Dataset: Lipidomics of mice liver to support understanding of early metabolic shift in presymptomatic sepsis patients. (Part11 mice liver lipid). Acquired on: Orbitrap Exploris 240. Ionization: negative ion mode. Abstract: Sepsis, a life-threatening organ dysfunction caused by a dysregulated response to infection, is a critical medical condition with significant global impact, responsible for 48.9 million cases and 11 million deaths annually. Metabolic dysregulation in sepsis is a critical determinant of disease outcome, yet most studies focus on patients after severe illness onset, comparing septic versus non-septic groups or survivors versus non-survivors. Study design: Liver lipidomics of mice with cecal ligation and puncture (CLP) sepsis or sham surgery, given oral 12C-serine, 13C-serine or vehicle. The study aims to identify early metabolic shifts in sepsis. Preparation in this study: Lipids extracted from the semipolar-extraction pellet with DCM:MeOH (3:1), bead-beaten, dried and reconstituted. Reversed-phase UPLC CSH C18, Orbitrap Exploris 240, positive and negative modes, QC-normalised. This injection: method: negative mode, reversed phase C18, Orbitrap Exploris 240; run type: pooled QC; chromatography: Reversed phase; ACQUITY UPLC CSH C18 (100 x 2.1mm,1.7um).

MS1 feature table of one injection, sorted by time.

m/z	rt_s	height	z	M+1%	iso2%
878.263	60	1.3e5	1	35	-
940.233	60	1.3e5	-	-	-
872.246	60	1.2e5	-	-	-
748.305	60	1.0e5	-	-	-
538.315	60	9.5e4	-	-	-
670.289	60	9.1e4	-	-	-
501.099	60	7.4e4	-	-	-
533.059	60	7.7e4	-	-	-
313.078	61	1.6e5	-	-	-
474.998	61	7.3e4	-	-	-
654.236	62	4.6e5	1	32	-
592.266	62	3.7e5	1	29	-
489.050	62	3.5e5	1	40	24
207.976	62	2.3e5	-	-	-
640.324	62	2.0e5	1	28	-
640.247	62	1.8e5	-	-	-
784.193	62	1.2e5	-	-	-
660.254	62	1.1e5	-	-	-
229.874	62	8.9e4	-	-	-
274.960	62	8.6e4	-	-	-
656.318	62	3.0e5	1	24	-
718.288	62	2.9e5	-	-	-
722.223	62	1.8e5	-	-	-
786.275	62	1.2e5	-	-	-
578.301	62	1.1e5	-	-	-
295.228	62	9.1e4	-	-	-
246.965	62	7.2e4	-	-	-
389.076	63	2.4e5	-	-	-
848.245	63	9.5e4	-	-	-
435.082	64	1.3e5	-	-	-
554.302	64	7.5e4	-	-	-
553.048	64	4.4e5	1	54	37
373.045	64	4.0e5	1	34	23
632.318	64	2.9e5	1	41	-
694.289	64	2.9e5	1	31	-
203.087	64	2.8e5	-	-	-
571.973	64	2.8e5	1	41	59
582.002	64	2.5e5	-	-	-
507.939	64	2.2e5	1	43	45
494.245	64	1.9e5	1	26	-
